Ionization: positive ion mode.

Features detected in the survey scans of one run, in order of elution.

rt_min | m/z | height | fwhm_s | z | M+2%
15.85 | 628.532 | 1.2e2 | 6 | - | -
15.85 | 646.606 | 9.9e1 | 8 | - | -
15.85 | 476.404 | 9.7e1 | 19 | - | -
15.85 | 698.591 | 7.5e1 | 4 | - | -
15.85 | 683.556 | 5.9e1 | 4 | - | -
15.85 | 666.688 | 4.8e1 | 8 | - | -
15.85 | 417.311 | 4.1e1 | 5 | - | -
15.85 | 710.626 | 4.0e1 | 7 | - | -
15.86 | 588.535 | 1.4e2 | 14 | - | -
15.86 | 545.456 | 1.3e2 | 7 | - | -
15.86 | 670.572 | 1.1e2 | 13 | - | -
15.86 | 620.602 | 1.1e2 | 4 | - | -
15.86 | 498.497 | 9.9e1 | 17 | - | -
15.86 | 640.569 | 9.2e1 | 6 | - | -
15.86 | 450.379 | 9.0e1 | 4 | - | -
15.86 | 568.464 | 7.9e1 | 7 | - | -
15.86 | 469.440 | 7.9e1 | 5 | - | -
15.86 | 613.503 | 7.7e1 | 5 | - | -
15.86 | 429.316 | 6.4e1 | 5 | - | -
15.87 | 489.401 | 1.6e2 | 6 | - | -
15.87 | 491.425 | 1.5e2 | 33 | - | -
15.87 | 508.477 | 1.3e2 | 3 | - | -
15.87 | 584.488 | 1.1e2 | 24 | - | -
15.87 | 530.442 | 1.1e2 | 5 | - | -
15.87 | 526.528 | 1.1e2 | 25 | - | -
15.87 | 406.926 | 1.0e2 | 8 | - | -
15.87 | 469.347 | 7.8e1 | 6 | - | -
15.87 | 703.535 | 7.6e1 | 9 | - | -
15.87 | 669.551 | 6.4e1 | 4 | - | -
15.87 | 394.335 | 6.2e1 | 9 | - | -
15.87 | 284.907 | 6.0e1 | 11 | - | -
15.87 | 528.545 | 5.0e1 | 9 | - | -
15.87 | 368.306 | 3.7e1 | 6 | - | -
15.88 | 408.925 | 1.5e2 | 9 | - | -
15.88 | 556.452 | 1.5e2 | 5 | - | -
15.88 | 533.467 | 1.3e2 | 9 | - | -
15.88 | 433.345 | 1.3e2 | 20 | - | -
15.88 | 608.598 | 1.3e2 | 16 | - | -
15.88 | 495.454 | 1.3e2 | 18 | - | -
15.88 | 636.633 | 1.1e2 | 5 | - | -
15.88 | 582.583 | 1.0e2 | 4 | - | -
15.88 | 655.547 | 8.5e1 | 4 | - | -
15.88 | 353.285 | 7.4e1 | 17 | - | -
15.88 | 514.414 | 6.9e1 | 6 | - | -
15.88 | 510.385 | 5.4e1 | 4 | - | -
15.88 | 339.268 | 3.9e1 | 7 | - | -
15.88 | 359.232 | 3.7e1 | 7 | - | -
15.89 | 562.520 | 1.6e2 | 41 | - | -
15.89 | 423.350 | 1.4e2 | 6 | - | -
15.89 | 457.347 | 1.2e2 | 29 | 1 | -
15.89 | 511.491 | 1.1e2 | 27 | - | -
15.89 | 546.493 | 1.1e2 | 3 | - | -
15.89 | 575.516 | 1.1e2 | 3 | - | -
15.89 | 569.454 | 9.4e1 | 4 | - | -
15.89 | 419.328 | 8.9e1 | 12 | - | -
15.89 | 525.407 | 8.8e1 | 6 | - | -
15.89 | 377.294 | 8.4e1 | 4 | - | -
15.89 | 410.921 | 6.9e1 | 6 | - | -
15.89 | 581.581 | 6.8e1 | 7 | - | -
15.89 | 291.253 | 6.3e1 | 4 | - | -
15.89 | 712.604 | 6.3e1 | 3 | - | -
15.89 | 354.283 | 5.7e1 | 16 | - | -
15.90 | 574.517 | 1.5e2 | 16 | - | -
15.90 | 441.366 | 1.5e2 | 4 | - | -
15.90 | 542.436 | 1.4e2 | 17 | - | -
15.90 | 544.457 | 1.1e2 | 10 | - | -
15.90 | 616.564 | 9.4e1 | 6 | - | -
15.90 | 626.529 | 9.0e1 | 9 | - | -
15.90 | 659.516 | 8.7e1 | 5 | - | -
15.90 | 427.376 | 7.7e1 | 9 | - | -
15.90 | 667.550 | 7.6e1 | 7 | - | -
15.90 | 676.671 | 6.9e1 | 3 | - | -
15.90 | 678.672 | 6.4e1 | 8 | - | -
15.90 | 223.987 | 5.6e1 | 15 | - | -
15.90 | 625.637 | 4.9e1 | 16 | - | -
15.91 | 531.442 | 1.5e2 | 5 | - | -
15.91 | 467.419 | 1.4e2 | 14 | - | -
15.91 | 593.535 | 1.4e2 | 5 | - | -
15.91 | 507.457 | 1.4e2 | 12 | - | -
15.91 | 335.277 | 1.1e2 | 35 | - | -
15.91 | 577.531 | 1.1e2 | 5 | - | -
15.91 | 525.502 | 1.1e2 | 7 | - | -
15.91 | 512.408 | 1.1e2 | 4 | - | -
15.91 | 591.468 | 6.6e1 | 4 | - | -
15.91 | 460.365 | 6.4e1 | 6 | - | -
15.91 | 472.368 | 5.4e1 | 7 | - | -
15.91 | 389.285 | 4.3e1 | 5 | - | -
15.91 | 492.442 | 1.1e2 | 8 | - | -
15.91 | 516.433 | 9.5e1 | 12 | - | -
15.91 | 596.602 | 9.4e1 | 38 | - | -
15.91 | 684.596 | 7.7e1 | 16 | - | -
15.91 | 726.623 | 6.3e1 | 6 | - | -
15.91 | 713.588 | 5.4e1 | 4 | - | -
15.91 | 688.673 | 4.4e1 | 3 | - | -
15.92 | 437.377 | 1.2e2 | 4 | - | -
15.92 | 565.536 | 1.2e2 | 5 | - | -
15.92 | 513.411 | 1.2e2 | 6 | - | -
15.92 | 539.523 | 1.2e2 | 26 | - | -
15.92 | 610.622 | 9.4e1 | 11 | - | -
15.92 | 641.537 | 7.9e1 | 4 | - | -
15.92 | 448.366 | 7.6e1 | 9 | - | -
15.92 | 483.457 | 7.0e1 | 3 | - | -
15.92 | 444.344 | 5.6e1 | 10 | - | -
15.92 | 717.549 | 4.7e1 | 6 | - | -
15.92 | 741.628 | 3.7e1 | 4 | - | -
15.93 | 463.389 | 1.6e2 | 20 | - | -
15.93 | 580.569 | 1.5e2 | 10 | - | -
15.93 | 498.402 | 1.3e2 | 7 | - | -
15.93 | 527.426 | 1.3e2 | 21 | - | -
15.93 | 490.412 | 1.1e2 | 12 | - | -
15.93 | 591.547 | 1.0e2 | 5 | - | -
15.93 | 555.457 | 9.5e1 | 7 | - | -
15.93 | 380.321 | 8.5e1 | 16 | - | -
15.93 | 484.487 | 6.5e1 | 11 | - | -
15.93 | 380.207 | 6.0e1 | 7 | - | -
15.93 | 217.102 | 5.3e1 | 7 | - | -
15.93 | 730.569 | 5.0e1 | 4 | - | -
15.93 | 533.363 | 4.8e1 | 8 | - | -
15.94 | 421.347 | 1.5e2 | 20 | - | -
15.94 | 560.501 | 1.4e2 | 17 | - | -
15.94 | 451.387 | 1.3e2 | 28 | - | -
15.94 | 435.358 | 1.2e2 | 4 | - | -
15.94 | 559.468 | 1.2e2 | 10 | - | -
15.94 | 541.446 | 1.1e2 | 10 | - | -
15.94 | 553.545 | 9.6e1 | 10 | - | -
15.94 | 363.269 | 9.5e1 | 6 | - | -
15.94 | 377.291 | 9.3e1 | 4 | - | -
15.94 | 633.502 | 6.1e1 | 6 | - | -
15.94 | 486.387 | 5.9e1 | 5 | - | -
15.94 | 145.957 | 4.0e1 | 7 | - | -
15.95 | 554.559 | 1.4e2 | 5 | - | -
15.95 | 480.432 | 1.3e2 | 16 | - | -
15.95 | 558.482 | 1.2e2 | 24 | - | -
15.95 | 642.546 | 1.1e2 | 5 | - | -
15.95 | 589.538 | 1.1e2 | 5 | - | -
15.95 | 182.962 | 7.4e1 | 7 | - | -
15.95 | 434.353 | 7.4e1 | 14 | - | -
15.95 | 664.668 | 6.7e1 | 2 | - | -
15.95 | 661.615 | 5.6e1 | 4 | - | -
15.96 | 517.433 | 1.5e2 | 23 | - | -
15.96 | 509.467 | 1.3e2 | 9 | - | -
15.96 | 439.387 | 1.0e2 | 8 | - | -
15.96 | 595.489 | 6.9e1 | 5 | - | -
15.96 | 349.287 | 5.2e1 | 5 | - | -
15.96 | 556.566 | 4.9e1 | 5 | - | -
15.96 | 704.688 | 4.9e1 | 6 | - | -
15.96 | 383.315 | 4.6e1 | 4 | - | -
15.96 | 634.611 | 1.3e2 | 15 | - | -
15.96 | 379.301 | 1.2e2 | 25 | - | -
15.96 | 581.577 | 7.7e1 | 4 | - | -
15.96 | 367.305 | 7.1e1 | 7 | - | -
15.96 | 637.630 | 6.4e1 | 10 | - | -
15.96 | 351.263 | 5.9e1 | 9 | - | -
15.96 | 711.586 | 5.0e1 | 3 | - | -
15.96 | 542.562 | 4.9e1 | 13 | - | -
15.96 | 282.279 | 4.3e1 | 5 | - | -
15.97 | 615.505 | 1.4e2 | 9 | - | -
15.97 | 554.551 | 1.3e2 | 33 | - | -
15.97 | 397.334 | 7.3e1 | 4 | - | -
15.97 | 638.655 | 6.0e1 | 4 | - | -
15.97 | 760.571 | 5.9e1 | 20 | - | -
15.97 | 677.650 | 5.7e1 | 6 | - | -
15.97 | 541.549 | 4.8e1 | 7 | - | -
15.97 | 398.346 | 4.0e1 | 5 | - | -
15.98 | 493.436 | 1.5e2 | 22 | - | -
15.98 | 508.468 | 1.5e2 | 57 | - | -
15.98 | 495.448 | 1.4e2 | 5 | - | -
15.98 | 561.492 | 1.4e2 | 4 | - | -
15.98 | 518.454 | 1.3e2 | 70 | - | -
15.98 | 357.256 | 1.1e2 | 9 | - | -
15.98 | 526.524 | 1.1e2 | 10 | - | -
15.98 | 656.551 | 1.1e2 | 3 | - | -
15.98 | 422.365 | 8.4e1 | 3 | - | -
15.98 | 462.387 | 8.3e1 | 15 | - | -
15.98 | 595.593 | 6.4e1 | 7 | - | -
15.98 | 744.576 | 6.2e1 | 6 | - | -
15.98 | 672.634 | 6.1e1 | 7 | - | -
15.98 | 962.742 | 4.7e1 | 3 | - | -
15.99 | 503.420 | 1.5e2 | 15 | - | -
15.99 | 541.442 | 1.2e2 | 6 | - | -
15.99 | 582.580 | 1.1e2 | 4 | - | -
15.99 | 641.526 | 8.9e1 | 8 | - | -
15.99 | 657.534 | 8.4e1 | 14 | - | -
15.99 | 415.297 | 7.2e1 | 19 | - | -
15.99 | 511.389 | 7.2e1 | 4 | - | -
15.99 | 754.651 | 4.0e1 | 6 | - | -
16.00 | 519.444 | 1.5e2 | 8 | - | -
16.00 | 501.403 | 1.3e2 | 22 | - | -
16.00 | 481.436 | 1.3e2 | 26 | - | -
16.00 | 599.498 | 1.2e2 | 4 | - | -
16.00 | 567.470 | 8.3e1 | 5 | - | -
16.00 | 674.641 | 7.2e1 | 12 | - | -
16.01 | 485.379 | 1.5e2 | 11 | - | -
16.01 | 533.463 | 1.5e2 | 6 | - | -
16.01 | 587.479 | 1.4e2 | 6 | - | -
16.01 | 557.456 | 1.2e2 | 10 | - | -
16.01 | 512.409 | 1.2e2 | 6 | - | -
16.01 | 608.595 | 1.2e2 | 13 | - | -
16.01 | 555.444 | 1.1e2 | 5 | - | -
16.01 | 650.647 | 8.7e1 | 3 | - | -
